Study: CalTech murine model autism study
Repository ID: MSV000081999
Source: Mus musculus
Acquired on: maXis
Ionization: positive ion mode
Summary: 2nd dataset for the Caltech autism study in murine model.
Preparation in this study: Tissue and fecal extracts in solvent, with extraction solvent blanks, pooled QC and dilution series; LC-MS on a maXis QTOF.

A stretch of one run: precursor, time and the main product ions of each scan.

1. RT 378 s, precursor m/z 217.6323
ions <- data.frame(mz = c(81.0685, 97.0631, 98.9771, 125.0608, 131.0008, 136.9330, 137.0811, 149.0133, 167.0255, 174.9541, 177.0110, 177.1597, 177.9333, 185.1045, 193.1598, 197.0874, 197.1202, 203.1363, 206.1253, 207.1204, 215.1257, 216.1221),
  intensity = c(6, 10, 7, 5, 19, 5, 9, 7, 23, 5, 6, 6, 6, 6, 9, 6, 76, 6, 100, 8, 8, 6))

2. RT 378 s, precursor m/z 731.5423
ions <- data.frame(mz = c(184.0728, 185.0753, 374.2551, 377.1912, 377.2656, 378.2696, 379.2697, 393.2315, 431.2223, 551.8978, 552.3945, 728.5068, 729.5322),
  intensity = c(48, 2, 5, 3, 100, 23, 2, 3, 2, 4, 3, 3, 3))

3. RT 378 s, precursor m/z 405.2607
ions <- data.frame(mz = c(91.0546, 100.1191, 131.0869, 195.9910, 241.0898, 286.1420, 293.2262, 311.2457, 327.2293, 329.1577, 343.1885, 345.1164, 355.2324, 365.1157, 366.6865, 372.1964, 386.7672, 395.2501, 402.3592, 403.2381, 403.7516, 405.2636),
  intensity = c(3, 4, 4, 4, 4, 4, 6, 7, 4, 4, 3, 4, 5, 5, 4, 4, 5, 3, 7, 7, 8, 100))

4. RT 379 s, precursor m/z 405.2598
ions <- data.frame(mz = c(154.9924, 155.0073, 157.0268, 159.0690, 184.0741, 187.9926, 189.1172, 229.0558, 229.1824, 239.1768, 247.0380, 255.0562, 258.0395, 280.1854, 318.1728, 337.2196, 346.2639, 353.1802, 355.2581, 403.2492, 403.7549, 405.2595),
  intensity = c(4, 4, 6, 4, 5, 4, 4, 5, 4, 5, 4, 5, 4, 4, 4, 5, 4, 5, 4, 6, 4, 100))

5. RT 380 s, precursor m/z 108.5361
ions <- data.frame(mz = c(86.0054, 87.0074, 89.9485, 90.9068, 95.0132),
  intensity = c(39, 100, 66, 26, 48))

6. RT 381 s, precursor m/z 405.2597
ions <- data.frame(mz = c(96.0295, 125.0311, 145.1011, 155.0079, 172.0069, 228.1355, 273.1836, 291.0693, 303.1690, 311.2063, 334.1932, 335.1488, 335.1828, 336.1967, 337.1990, 379.1011, 401.1487, 403.1311, 403.2861, 403.3494, 403.7389, 405.2610),
  intensity = c(7, 9, 10, 7, 6, 7, 6, 6, 7, 7, 6, 8, 8, 7, 10, 8, 9, 7, 26, 6, 9, 100))

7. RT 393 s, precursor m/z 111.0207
ions <- data.frame(mz = c(81.0183, 84.0423, 87.0043, 88.0056, 88.0222, 89.9979, 96.0095, 97.0085, 97.0280, 99.0138, 102.0359, 106.0171),
  intensity = c(6, 8, 100, 9, 19, 11, 68, 17, 26, 60, 11, 24))

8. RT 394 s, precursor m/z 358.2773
ions <- data.frame(mz = c(76.0202, 87.0278, 97.0900, 98.1048, 113.0759, 116.0587, 134.0554, 156.9964, 160.0597, 175.0388, 197.1360, 242.0656, 254.2879, 255.2896, 259.9719, 262.2568, 283.2502, 312.2651, 324.9457, 341.2536, 356.2485, 358.2783),
  intensity = c(7, 4, 6, 4, 6, 5, 4, 6, 4, 5, 5, 5, 15, 4, 4, 5, 5, 8, 6, 13, 12, 100))

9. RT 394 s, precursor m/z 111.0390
ions <- data.frame(mz = c(87.0040, 88.0048, 96.0092, 97.0150, 97.0318, 98.0126, 99.0122, 100.0103, 105.0157, 107.0121),
  intensity = c(72, 45, 100, 29, 11, 4, 28, 10, 18, 13))

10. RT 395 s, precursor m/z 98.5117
ions <- data.frame(mz = c(87.0021, 88.0269, 96.0101, 97.0115),
  intensity = c(86, 27, 100, 29))

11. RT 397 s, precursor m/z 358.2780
ions <- data.frame(mz = c(81.0697, 95.0842, 101.0415, 149.1356, 159.0089, 160.0732, 183.0049, 204.1790, 239.1692, 254.2798, 278.1479, 283.0418, 284.1154, 288.1700, 288.9152, 289.0665, 291.8801, 313.2736, 322.1244, 343.2731, 347.1756, 358.2788),
  intensity = c(9, 8, 9, 9, 8, 8, 9, 9, 7, 22, 9, 13, 10, 7, 19, 7, 8, 7, 9, 12, 7, 100))

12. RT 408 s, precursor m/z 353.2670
ions <- data.frame(mz = c(86.0970, 131.0873, 135.0797, 184.0368, 206.0157, 216.0011, 227.9639, 255.0816, 266.2124, 296.2840, 311.1435, 311.9918, 313.2985, 316.0957, 331.1945, 331.2599, 331.3059, 335.2353, 338.3363, 343.2896, 351.2223, 353.2689),
  intensity = c(10, 7, 8, 7, 7, 8, 9, 9, 9, 8, 7, 8, 8, 12, 9, 11, 37, 8, 11, 14, 12, 100))

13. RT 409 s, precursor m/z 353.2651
ions <- data.frame(mz = c(85.0991, 86.1018, 95.0121, 121.0313, 125.0065, 133.0806, 151.0405, 184.0739, 242.0255, 273.0715, 292.8973, 308.1661, 310.9521, 311.1877, 313.2895, 314.1778, 322.1435, 331.3151, 334.1082, 343.2802, 351.2589, 353.2658),
  intensity = c(4, 5, 4, 4, 4, 4, 5, 9, 4, 5, 4, 4, 5, 4, 4, 5, 4, 8, 9, 6, 7, 100))

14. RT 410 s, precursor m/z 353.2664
ions <- data.frame(mz = c(75.0276, 80.9468, 97.0427, 125.1165, 131.0872, 165.0875, 166.0569, 184.0734, 215.1834, 253.0889, 264.0692, 264.2676, 274.0919, 314.2000, 316.1016, 326.9999, 331.3084, 337.7260, 351.1890, 351.2223, 351.3057, 353.2668),
  intensity = c(8, 6, 7, 6, 6, 6, 8, 22, 6, 6, 7, 6, 8, 6, 10, 8, 7, 6, 16, 8, 7, 100))

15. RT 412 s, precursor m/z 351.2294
ions <- data.frame(mz = c(75.0250, 140.0833, 154.0157, 179.0328, 180.1440, 181.1136, 181.9255, 184.0738, 193.0872, 214.0488, 264.2705, 298.1035, 312.2272, 313.1927, 316.0957, 327.1578, 331.3024, 332.2169, 343.2834, 343.7869, 349.2078, 351.2282),
  intensity = c(11, 11, 8, 12, 7, 11, 8, 9, 8, 7, 9, 8, 6, 7, 6, 10, 6, 7, 7, 9, 6, 100))

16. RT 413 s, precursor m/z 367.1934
ions <- data.frame(mz = c(97.1010, 118.9945, 123.1164, 154.9409, 175.1472, 188.0362, 196.9998, 227.0511, 241.0708, 250.0905, 250.9551, 275.1001, 306.9317, 325.1298, 341.1032, 347.6628, 348.2173, 349.2576, 349.7439, 365.1360, 365.1928, 367.1945),
  intensity = c(6, 7, 7, 5, 5, 7, 9, 5, 6, 7, 7, 6, 8, 7, 7, 6, 7, 7, 5, 10, 6, 100))

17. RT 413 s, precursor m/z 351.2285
ions <- data.frame(mz = c(85.0994, 117.0704, 145.0992, 184.0770, 185.0126, 198.0465, 199.0800, 204.0665, 228.9639, 234.0775, 259.0237, 264.2065, 264.2694, 293.6963, 322.7465, 327.1541, 343.7835, 349.1773, 349.2000, 349.2346, 349.2908, 351.2279),
  intensity = c(3, 7, 3, 4, 4, 3, 3, 4, 4, 5, 4, 4, 6, 5, 6, 6, 10, 3, 4, 3, 5, 100))

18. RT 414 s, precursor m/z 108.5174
ions <- data.frame(mz = c(86.0059, 98.0173, 104.0155, 105.0425),
  intensity = c(90, 100, 97, 58))

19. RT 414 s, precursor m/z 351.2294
ions <- data.frame(mz = c(97.9895, 129.0701, 149.1089, 184.0730, 185.0937, 187.1406, 188.0176, 204.1236, 208.0601, 247.2347, 264.2608, 272.1986, 309.1904, 314.2056, 317.1061, 327.1735, 328.0497, 331.2098, 331.3089, 334.1253, 349.1738, 351.2270),
  intensity = c(9, 5, 9, 12, 8, 5, 6, 6, 8, 5, 6, 5, 6, 7, 6, 12, 8, 10, 7, 7, 6, 100))

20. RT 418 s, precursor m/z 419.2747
ions <- data.frame(mz = c(123.0469, 180.9160, 181.0252, 184.0703, 207.0835, 214.1085, 247.2218, 280.2617, 282.9615, 308.9773, 312.0910, 329.1773, 334.8294, 340.2325, 343.1902, 353.2677, 355.1984, 370.8680, 379.7328, 417.1823, 417.3010, 419.2745),
  intensity = c(7, 9, 6, 6, 8, 5, 6, 7, 6, 5, 11, 5, 5, 10, 6, 7, 6, 8, 6, 5, 7, 100))

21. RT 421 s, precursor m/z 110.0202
ions <- data.frame(mz = c(77.9978, 86.0056, 86.9782, 87.0048, 88.0039, 96.0098, 98.0129, 99.0106, 100.0311, 104.0119, 106.0173),
  intensity = c(32, 24, 57, 100, 28, 88, 23, 11, 9, 22, 20))

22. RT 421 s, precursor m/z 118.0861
ions <- data.frame(mz = c(116.9808, 117.0121, 117.9580, 117.9797, 118.0862, 118.1122),
  intensity = c(12, 9, 5, 7, 100, 5))

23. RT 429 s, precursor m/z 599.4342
ions <- data.frame(mz = c(163.0242, 204.0881, 215.8743, 237.1083, 244.0753, 257.2507, 301.1434, 308.2018, 319.1901, 320.1989, 337.1388, 337.2040, 338.2073, 355.1576, 355.2176, 356.2311, 357.2942, 379.2281, 384.2875, 478.3454, 596.3992, 599.4343),
  intensity = c(3, 3, 3, 3, 3, 4, 3, 3, 20, 3, 3, 100, 16, 3, 7, 4, 3, 3, 3, 3, 3, 19))

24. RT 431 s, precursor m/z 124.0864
ions <- data.frame(mz = c(100.0324, 124.0882),
  intensity = c(10, 100))

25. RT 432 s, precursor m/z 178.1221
ions <- data.frame(mz = c(91.0516, 101.0038, 119.0476, 120.0580, 136.1120, 153.0282, 173.9749, 178.1238),
  intensity = c(7, 9, 10, 5, 6, 7, 7, 100))

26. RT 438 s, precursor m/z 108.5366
ions <- data.frame(mz = c(87.0069, 96.0077, 98.5127, 99.8085),
  intensity = c(11, 10, 100, 5))

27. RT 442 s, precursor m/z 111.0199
ions <- data.frame(mz = c(77.9994, 87.0035, 96.0106, 97.0116, 99.0132, 100.0112, 107.0173),
  intensity = c(16, 100, 71, 33, 15, 15, 17))

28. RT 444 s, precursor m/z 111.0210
ions <- data.frame(mz = c(87.0038, 87.0498, 88.0214, 96.0106, 97.0078, 98.0077, 99.0120, 102.8476, 106.0158, 109.0191),
  intensity = c(100, 4, 14, 31, 29, 12, 11, 16, 10, 23))

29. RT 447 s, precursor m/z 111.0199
ions <- data.frame(mz = c(83.0868, 87.0034, 88.0036, 90.9473, 96.0095, 97.0104, 97.0312, 99.0142, 100.0127, 100.0318, 106.0150, 106.0348, 108.0209, 109.0171),
  intensity = c(15, 80, 14, 12, 100, 74, 16, 27, 16, 12, 10, 13, 12, 11))

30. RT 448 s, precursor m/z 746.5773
ions <- data.frame(mz = c(86.0953, 111.1170, 120.9679, 127.1095, 149.1039, 183.9390, 184.0714, 185.0802, 310.3052, 361.2709, 364.2635, 425.2932, 487.0479, 577.5094, 603.5515, 605.5516, 606.5529, 607.5637, 743.4940, 743.5679, 744.5821, 746.5736),
  intensity = c(5, 4, 5, 4, 6, 4, 100, 4, 4, 4, 4, 6, 5, 5, 6, 55, 29, 5, 5, 7, 15, 37))

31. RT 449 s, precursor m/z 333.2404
ions <- data.frame(mz = c(79.0464, 109.0980, 128.0040, 149.0234, 170.9615, 219.1607, 234.9980, 254.0716, 258.0045, 264.8494, 266.9431, 271.9605, 272.0454, 275.1489, 281.1395, 283.8431, 291.2631, 304.3060, 314.0811, 317.1415, 331.2655, 333.2386),
  intensity = c(9, 8, 9, 10, 6, 12, 8, 7, 8, 7, 8, 11, 7, 7, 12, 6, 6, 6, 8, 7, 9, 100))

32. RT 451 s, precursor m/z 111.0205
ions <- data.frame(mz = c(77.9995, 79.0195, 87.0045, 87.1173, 88.0028, 88.0227, 96.0059, 97.0251, 98.0041, 99.0143, 105.0117, 106.0134, 109.0191),
  intensity = c(8, 11, 100, 15, 10, 18, 21, 5, 15, 38, 12, 59, 25))

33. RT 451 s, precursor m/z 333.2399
ions <- data.frame(mz = c(165.0896, 178.9977, 187.1316, 189.1628, 210.9700, 237.0213, 239.1338, 248.1416, 252.0869, 255.0411, 262.1900, 286.0988, 295.1867, 314.0723, 314.1389, 331.2545, 333.2386),
  intensity = c(8, 7, 7, 6, 7, 6, 3, 6, 8, 6, 7, 5, 6, 15, 6, 11, 100))

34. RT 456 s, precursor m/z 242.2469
ions <- data.frame(mz = c(84.9611, 120.0516, 189.0693, 196.7732, 202.1008, 223.9324, 227.1244, 242.2466),
  intensity = c(10, 7, 16, 12, 7, 4, 4, 100))

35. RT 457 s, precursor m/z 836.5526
ions <- data.frame(mz = c(105.0717, 146.9812, 165.1633, 184.0727, 185.0704, 207.9987, 331.6864, 575.5091, 576.5084, 577.5172, 578.5227, 649.5176, 651.5349, 652.4644, 652.5338, 653.5551, 655.5455, 832.5692, 833.5689, 834.5242, 834.5889, 836.5475),
  intensity = c(6, 14, 6, 100, 6, 8, 6, 22, 6, 43, 29, 8, 89, 7, 29, 28, 18, 14, 11, 9, 15, 41))

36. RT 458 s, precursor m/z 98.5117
ions <- data.frame(mz = c(82.9957, 87.0035, 90.9530, 96.0106),
  intensity = c(63, 100, 35, 63))

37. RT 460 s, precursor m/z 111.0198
ions <- data.frame(mz = c(87.0051, 88.0027, 96.0097, 97.0090, 97.0304, 98.0081, 98.9624, 99.0119, 100.0128, 102.9538, 105.9993, 106.0153, 109.0176),
  intensity = c(100, 19, 57, 96, 49, 49, 16, 72, 28, 19, 15, 17, 25))

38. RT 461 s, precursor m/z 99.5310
ions <- data.frame(mz = c(87.0028, 88.0032, 90.9478, 96.0094, 97.0090),
  intensity = c(81, 56, 39, 100, 51))

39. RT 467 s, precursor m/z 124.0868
ions <- data.frame(mz = c(108.0781, 115.9650, 116.9728, 124.0882),
  intensity = c(6, 3, 4, 100))

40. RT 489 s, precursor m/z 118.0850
ions <- data.frame(mz = c(76.9377, 118.0851),
  intensity = c(12, 100))

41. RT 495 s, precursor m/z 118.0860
ions <- data.frame(mz = c(98.9599, 118.0857),
  intensity = c(4, 100))

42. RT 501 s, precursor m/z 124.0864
ions <- data.frame(mz = c(123.0765, 123.0950, 124.0345, 124.0872),
  intensity = c(4, 11, 3, 100))

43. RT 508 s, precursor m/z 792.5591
ions <- data.frame(mz = c(164.0076, 184.0737, 185.0759, 186.0789, 247.2400, 267.2696, 339.2924, 341.3072, 352.2833, 603.5262, 604.5353, 605.5511, 606.5517, 607.5561, 651.5378, 652.5357, 653.5505, 788.6084, 789.5480, 789.6168, 790.5593, 792.5624),
  intensity = c(4, 63, 9, 7, 3, 4, 6, 7, 3, 8, 6, 100, 37, 12, 9, 5, 6, 10, 4, 11, 33, 14))

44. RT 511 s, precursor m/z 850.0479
ions <- data.frame(mz = c(166.1269, 175.9343, 184.0724, 199.1679, 294.1888, 328.2836, 423.3446, 448.3114, 543.1423, 587.5409, 597.4938, 684.6453, 758.5714, 780.5427, 781.5920, 807.9864, 808.0630, 809.0086, 846.5955, 848.4815, 848.5272, 850.0414),
  intensity = c(13, 12, 78, 12, 13, 12, 12, 22, 13, 16, 12, 17, 11, 12, 14, 100, 29, 26, 19, 12, 23, 46))

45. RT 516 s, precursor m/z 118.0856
ions <- data.frame(mz = c(116.9719, 117.9528, 117.9720, 118.0661, 118.0864),
  intensity = c(10, 3, 5, 4, 100))

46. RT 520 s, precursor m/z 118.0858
ions <- data.frame(mz = c(94.9362, 118.0874),
  intensity = c(5, 100))

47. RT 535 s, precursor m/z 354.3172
ions <- data.frame(mz = c(93.0371, 95.0163, 113.0764, 117.0732, 131.0917, 154.9444, 171.0494, 178.0508, 216.0228, 227.2108, 253.1028, 253.2326, 254.2413, 279.8766, 292.0789, 295.2878, 313.2841, 317.0952, 331.3047, 331.9096, 349.3188, 354.3170),
  intensity = c(15, 9, 9, 29, 10, 8, 8, 8, 11, 8, 9, 7, 8, 8, 9, 14, 18, 10, 100, 7, 10, 43))

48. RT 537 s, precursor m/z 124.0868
ions <- data.frame(mz = c(123.0560, 123.0919, 124.0401, 124.0555, 124.0868),
  intensity = c(6, 22, 6, 5, 100))

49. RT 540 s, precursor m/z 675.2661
ions <- data.frame(mz = c(111.1148, 124.9991, 162.9471, 184.0321, 184.0716, 185.0809, 186.0778, 281.0801, 295.0358, 311.2527, 379.0870, 392.7927, 407.1410, 545.3892, 551.5092, 634.9449, 653.2805, 655.3035, 671.4902, 672.4741, 673.5958, 675.2717),
  intensity = c(3, 8, 3, 4, 100, 5, 5, 3, 3, 6, 3, 4, 7, 4, 3, 3, 3, 3, 6, 7, 3, 59))

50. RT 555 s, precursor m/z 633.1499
ions <- data.frame(mz = c(86.0984, 169.0470, 170.9790, 223.0680, 225.0645, 227.0405, 255.2512, 287.0172, 299.0556, 343.2611, 357.0648, 358.0721, 371.0833, 371.1100, 373.0962, 374.1064, 443.7045, 448.0989, 571.3668, 615.5023, 630.4370, 633.1486),
  intensity = c(4, 5, 4, 17, 5, 7, 6, 5, 7, 4, 8, 5, 4, 6, 12, 8, 6, 5, 12, 4, 9, 100))

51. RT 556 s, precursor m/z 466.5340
ions <- data.frame(mz = c(85.0993, 109.0032, 132.9833, 167.0036, 169.1739, 174.0289, 174.9902, 185.8855, 213.9822, 267.2654, 315.0168, 329.2354, 337.1478, 343.1909, 368.3464, 378.2184, 385.0245, 395.2314, 397.2214, 433.2814, 464.3022, 466.5377),
  intensity = c(5, 5, 3, 4, 4, 4, 4, 4, 5, 5, 4, 4, 4, 5, 4, 5, 4, 10, 4, 5, 9, 100))

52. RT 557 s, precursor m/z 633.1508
ions <- data.frame(mz = c(104.1066, 168.0395, 169.0473, 203.1777, 225.0410, 256.9789, 299.0605, 301.0458, 356.0703, 357.0165, 357.0809, 359.0077, 361.0172, 371.1019, 372.0852, 373.0643, 376.0837, 547.2848, 572.3819, 630.4438, 631.4532, 633.1504),
  intensity = c(7, 6, 8, 7, 7, 7, 6, 9, 5, 5, 5, 6, 6, 6, 6, 7, 6, 7, 7, 23, 7, 100))

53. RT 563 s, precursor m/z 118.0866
ions <- data.frame(mz = c(116.9703, 117.9578, 118.0056, 118.0620, 118.0854),
  intensity = c(21, 11, 7, 4, 100))

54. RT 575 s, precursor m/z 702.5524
ions <- data.frame(mz = c(184.0726, 185.0741, 337.2780, 339.2887, 364.2556, 702.5613),
  intensity = c(100, 9, 3, 9, 3, 13))

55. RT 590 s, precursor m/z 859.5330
ions <- data.frame(mz = c(83.0857, 151.1493, 184.0740, 203.1856, 207.9988, 239.2370, 283.0168, 313.2723, 314.2751, 578.5173, 597.4867, 598.4820, 599.5038, 600.5020, 601.5175, 602.5126, 603.5363, 604.5394, 675.5371, 856.5253, 857.5734, 859.5287),
  intensity = c(7, 5, 40, 6, 10, 6, 18, 19, 6, 5, 12, 5, 100, 35, 28, 9, 17, 6, 7, 6, 6, 17))

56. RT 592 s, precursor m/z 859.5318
ions <- data.frame(mz = c(117.0666, 151.1452, 184.0723, 203.1783, 207.9975, 239.2284, 264.2610, 267.2690, 268.0144, 283.0162, 313.2711, 577.5131, 597.4933, 599.5032, 600.5075, 601.5148, 602.5218, 603.5295, 673.5157, 856.5815, 857.5137, 859.5308),
  intensity = c(8, 10, 58, 14, 27, 10, 10, 9, 8, 27, 23, 15, 9, 100, 27, 20, 8, 37, 12, 15, 12, 20))

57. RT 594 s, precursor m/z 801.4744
ions <- data.frame(mz = c(125.0968, 167.1051, 181.1235, 184.0724, 185.0744, 185.1172, 199.1339, 405.2265, 419.2414, 603.3502, 604.3438, 605.5535, 656.5602, 747.4860, 780.5217, 797.5245, 797.5800, 798.5310, 798.5768, 798.6072, 799.6040, 801.4753),
  intensity = c(5, 8, 9, 60, 7, 6, 11, 12, 6, 11, 7, 11, 5, 5, 5, 5, 9, 9, 8, 7, 4, 100))

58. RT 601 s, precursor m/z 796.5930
ions <- data.frame(mz = c(91.0545, 184.0719, 185.0771, 265.1851, 265.2532, 383.2374, 606.5587, 607.5799, 608.5675, 651.5231, 652.5397, 653.5463, 654.5529, 655.5651, 656.5751, 657.5135, 657.5830, 780.5482, 792.5826, 793.5698, 794.5698, 796.5876),
  intensity = c(2, 100, 4, 3, 2, 4, 4, 4, 2, 4, 9, 18, 16, 7, 3, 3, 3, 4, 6, 14, 18, 17))

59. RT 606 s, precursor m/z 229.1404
ions <- data.frame(mz = c(146.9585, 148.0890, 151.1024, 186.9707, 195.1193, 211.1279, 229.1399),
  intensity = c(13, 11, 5, 8, 10, 9, 100))

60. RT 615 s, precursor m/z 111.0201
ions <- data.frame(mz = c(88.0023, 93.9915, 97.0104, 99.0846, 100.0178, 106.0141, 107.0134, 109.0217),
  intensity = c(65, 32, 100, 28, 30, 75, 23, 39))

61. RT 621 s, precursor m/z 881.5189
ions <- data.frame(mz = c(131.0836, 146.9802, 184.0742, 203.0560, 283.0193, 284.0033, 285.2791, 305.9806, 306.9840, 331.2381, 341.3175, 603.5314, 621.4882, 623.5023, 625.2878, 625.5231, 626.5266, 627.4313, 627.5302, 639.4912, 810.6104, 881.5164),
  intensity = c(7, 7, 35, 7, 100, 6, 7, 30, 5, 5, 7, 6, 14, 14, 10, 27, 10, 8, 15, 6, 7, 86))

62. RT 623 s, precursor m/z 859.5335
ions <- data.frame(mz = c(184.0717, 203.1790, 207.9994, 283.0198, 310.3156, 313.2732, 465.2270, 597.4842, 599.5028, 600.5063, 601.5107, 602.5237, 603.5292, 604.5201, 662.6374, 673.5148, 674.5212, 833.2176, 856.5951, 857.4932, 857.5693, 859.5304),
  intensity = c(43, 15, 24, 37, 10, 30, 8, 8, 100, 76, 15, 10, 28, 12, 10, 22, 9, 8, 26, 14, 15, 16))

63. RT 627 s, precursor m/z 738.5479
ions <- data.frame(mz = c(173.1059, 184.0732, 185.0761, 204.1795, 311.2548, 484.3282, 593.4948, 597.4837, 598.5065, 599.4929, 603.5284, 734.5577, 735.4815, 735.5703, 736.5773, 738.5493),
  intensity = c(2, 98, 11, 2, 3, 2, 2, 9, 3, 4, 5, 4, 3, 15, 8, 100))
